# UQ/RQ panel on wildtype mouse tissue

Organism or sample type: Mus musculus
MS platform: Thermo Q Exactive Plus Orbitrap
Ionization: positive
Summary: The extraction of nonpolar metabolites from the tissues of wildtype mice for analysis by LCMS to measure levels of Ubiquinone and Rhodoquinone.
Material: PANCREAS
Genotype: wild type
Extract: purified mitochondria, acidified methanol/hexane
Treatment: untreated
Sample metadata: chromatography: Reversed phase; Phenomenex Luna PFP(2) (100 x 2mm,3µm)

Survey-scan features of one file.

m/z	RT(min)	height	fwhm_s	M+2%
775.612	9.72	2.0e5	12	-
808.609	9.72	2.0e5	2	-
850.491	9.72	1.8e5	4	-
934.474	9.72	1.1e5	1	-
802.551	9.72	1.2e5	2	-
863.009	9.72	1.1e5	3	-
835.619	9.73	3.3e5	10	-
883.508	9.73	1.9e5	2	-
871.483	9.73	1.6e5	2	-
885.480	9.73	1.1e5	1	-
900.742	9.73	7.9e5	4	18
946.541	9.73	2.1e5	1	-
943.479	9.73	1.7e5	5	-
897.488	9.73	1.6e5	3	-
916.452	9.73	1.4e5	10	-
845.479	9.73	1.3e5	2	-
906.482	9.73	1.2e5	2	-
888.521	9.73	1.2e5	3	-
806.582	9.73	1.2e5	3	-
920.507	9.73	1.1e5	2	-
899.501	9.73	1.1e5	1	-
730.575	9.73	9.2e5	3	-
758.605	9.73	5.2e5	3	-
774.606	9.73	4.5e5	11	-
732.577	9.73	2.3e5	5	-
857.475	9.73	2.2e5	2	-
847.472	9.73	2.1e5	3	-
869.003	9.73	2.1e5	3	-
852.505	9.73	2.0e5	2	-
814.025	9.73	1.7e5	2	-
734.669	9.73	1.6e5	1	-
841.026	9.73	1.5e5	1	-
814.516	9.73	1.5e5	2	-
849.482	9.73	1.4e5	3	-
942.452	9.73	1.4e5	2	-
820.427	9.73	1.4e5	3	-
882.004	9.73	1.2e5	1	-
858.989	9.73	1.2e5	3	74
921.932	9.73	1.2e5	1	-
855.482	9.74	5.1e5	3	-
722.509	9.74	4.8e5	7	16
748.513	9.74	4.1e5	4	-
880.496	9.74	2.8e5	3	-
893.961	9.74	2.7e5	1	-
944.476	9.74	2.5e5	7	-
842.467	9.74	2.5e5	2	-
870.487	9.74	2.4e5	2	-
875.495	9.74	2.3e5	8	-
828.521	9.74	1.8e5	1	-
627.201	9.74	1.6e5	3	24
870.984	9.74	1.5e5	1	-
793.554	9.74	1.4e5	17	-
845.995	9.74	1.4e5	1	54
915.442	9.74	1.4e5	5	-
853.983	9.74	1.3e5	2	-
829.474	9.74	1.3e5	2	-
760.808	9.74	1.3e5	7	-
760.874	9.74	1.2e5	12	-
908.518	9.74	1.1e5	2	-
764.515	9.74	2.6e6	9	-
865.005	9.74	3.6e5	2	-
882.507	9.74	2.5e5	4	75
826.523	9.74	1.7e5	2	-
880.999	9.74	1.3e5	2	-
829.008	9.74	1.2e5	2	-
942.464	9.74	1.2e5	2	-
804.558	9.74	1.2e5	1	-
893.461	9.74	1.6e6	3	27
892.458	9.74	7.6e5	3	-
854.479	9.74	3.3e5	4	-
827.027	9.74	2.8e5	2	-
931.468	9.74	2.5e5	4	54
841.562	9.74	2.5e5	1	-
841.987	9.74	2.3e5	2	-
868.488	9.74	2.2e5	2	-
892.967	9.74	2.1e5	1	-
848.474	9.74	1.9e5	2	-
879.495	9.74	1.9e5	3	-
845.985	9.74	1.3e5	2	-
626.204	9.74	1.2e5	3	-
929.426	9.74	1.2e5	2	-
817.548	9.74	1.1e5	2	-
853.479	9.74	3.1e5	8	-
815.654	9.75	1.2e5	1	-
884.519	9.75	1.2e5	2	-
610.335	9.76	1.8e5	4	-
734.671	9.77	1.7e5	2	-
852.489	9.77	1.3e5	2	-
623.504	9.78	1.8e5	17	-
748.533	9.79	2.5e5	5	-
885.557	9.79	1.2e5	4	-
653.543	9.79	2.1e5	14	-
839.539	9.82	4.9e5	15	-
891.637	9.82	1.1e5	13	-
926.437	9.82	1.5e5	8	-
943.454	9.82	1.8e5	2	-
915.457	9.82	1.5e5	8	-
813.529	9.83	3.2e5	21	-
938.455	9.83	1.3e5	7	-
885.446	9.83	1.9e5	4	-
890.631	9.83	2.0e5	14	-
969.487	9.83	1.4e5	10	-
914.452	9.84	1.6e5	9	-
939.463	9.84	1.4e5	11	-
912.421	9.84	1.2e5	3	-
967.492	9.84	1.4e5	10	-
790.551	9.84	1.6e6	6	-
913.449	9.84	2.3e5	10	-
945.393	9.84	1.7e5	10	-
927.434	9.84	1.1e5	7	-
890.463	9.84	6.1e5	11	-
942.475	9.84	3.1e5	11	-
968.487	9.84	2.7e5	10	-
966.486	9.84	2.4e5	10	-
852.477	9.84	2.2e5	10	-
851.481	9.84	1.9e5	9	-
824.454	9.84	1.6e5	9	-
971.448	9.84	1.2e5	10	-
842.592	9.85	1.2e5	13	-
941.478	9.85	3.5e5	11	-
940.460	9.85	2.5e5	8	-
878.509	9.85	1.6e5	11	-
850.474	9.86	3.1e5	9	-
891.467	9.86	3.2e5	11	-
748.512	9.87	2.3e5	1	-
790.535	9.89	1.7e6	24	-
600.509	9.89	1.5e5	44	-
835.627	9.90	1.8e5	2	-
943.445	9.91	1.4e5	2	-
943.463	9.92	1.1e5	2	-
835.601	9.93	1.4e5	2	-
835.629	9.96	1.6e5	4	-
814.674	9.97	1.5e5	3	-
902.559	9.97	1.3e5	13	-
892.522	10.00	4.1e5	3	-
918.543	10.01	6.6e5	3	30
946.578	10.01	2.8e5	3	15
809.591	10.01	1.7e5	5	-
757.555	10.01	8.6e5	4	-
832.580	10.01	4.1e5	4	-
796.583	10.01	1.7e5	5	-
769.566	10.01	1.5e5	4	-
907.516	10.01	1.7e5	4	-
824.539	10.02	2.8e5	3	-
931.524	10.02	2.4e5	3	-
902.462	10.02	1.9e5	1	-
782.566	10.02	3.4e6	4	27
756.552	10.02	1.9e6	4	-
858.523	10.02	1.8e6	5	-
880.501	10.02	5.5e5	3	-
881.509	10.02	5.1e5	4	-
850.556	10.02	4.7e5	2	29
808.588	10.02	3.4e5	5	-
758.568	10.02	2.9e5	4	-
814.540	10.02	1.4e5	20	-
825.541	10.02	1.4e5	3	-
909.544	10.03	7.7e5	4	-
878.589	10.03	2.4e5	3	-
833.583	10.03	2.0e5	5	-
834.509	10.03	1.9e5	3	-
908.514	10.03	1.3e5	4	-
860.522	10.03	4.2e5	21	-
862.542	10.03	2.0e5	8	-
911.559	10.04	2.0e5	6	-
834.599	10.04	2.9e5	4	-
885.552	10.05	1.3e5	7	-
934.522	10.05	1.3e5	2	-
800.543	10.05	2.2e5	2	-
839.560	10.05	2.5e5	2	-
826.571	10.05	3.3e5	2	24
772.518	10.06	3.8e5	3	-
798.539	10.06	6.9e5	2	-
925.514	10.06	1.2e5	5	-
874.495	10.06	3.0e5	5	-
839.534	10.09	3.0e5	3	-
891.467	10.09	1.2e5	9	-
890.463	10.11	2.1e5	14	-
813.550	10.13	2.2e5	1	-
775.612	10.17	1.2e5	12	-
815.680	10.18	1.1e5	8	-
741.525	10.20	5.4e5	43	-
839.558	10.21	2.9e5	49	-
774.611	10.22	2.3e5	14	-
740.522	10.23	1.2e6	42	-
813.526	10.24	2.3e5	9	-
834.618	10.25	3.6e5	69	-
839.532	10.26	2.8e5	1	-
790.534	10.26	1.4e6	3	-
890.448	10.26	1.4e5	1	-
890.463	10.27	1.6e5	3	-
749.526	10.35	4.3e5	50	-
764.520	10.35	4.1e5	15	-
835.623	10.36	1.9e5	55	-
813.526	10.39	1.9e5	3	-
890.445	10.40	1.3e5	2	-
775.576	10.43	1.1e5	4	-
774.563	10.43	2.1e5	1	-
748.521	10.45	8.3e5	48	-
774.575	10.45	1.9e5	1	-
774.570	10.47	2.0e5	1	-
890.463	10.48	1.6e5	10	-
813.551	10.49	2.0e5	3	-
775.572	10.49	1.1e5	1	-
890.445	10.55	1.2e5	1	-
813.526	10.56	1.9e5	2	-
775.557	10.57	1.3e5	6	-
813.550	10.57	2.0e5	1	-
774.555	10.62	2.6e5	11	-
813.550	10.63	1.9e5	3	-
775.556	10.66	1.4e5	1	-
813.528	10.66	1.8e5	1	-
774.534	10.69	2.6e5	5	-
813.550	10.69	2.0e5	2	-
890.463	10.70	1.6e5	1	-
775.556	10.70	1.5e5	2	-
775.536	10.72	1.4e5	4	-
890.463	10.74	1.6e5	2	-
774.533	10.79	2.6e5	4	-
775.557	10.80	1.3e5	2	-
774.553	10.82	2.4e5	6	-
775.537	10.82	1.3e5	1	-
764.611	10.82	2.3e5	49	-
775.555	10.83	1.3e5	2	-
775.536	10.86	1.3e5	1	-
890.445	10.90	1.9e5	15	-
774.558	10.90	2.3e5	3	-
835.601	10.90	1.2e5	3	-
839.528	10.95	2.0e5	1	-
890.466	10.96	1.4e5	8	-
943.488	10.97	1.3e5	9	-
892.456	10.97	2.7e5	9	-
863.512	10.98	1.2e5	13	-
894.458	10.98	1.9e5	9	-
774.566	11.08	1.7e5	2	-
835.624	11.09	1.3e5	12	-
835.626	11.15	1.1e5	1	-
835.626	11.21	1.2e5	1	-
834.622	11.24	2.1e5	2	-
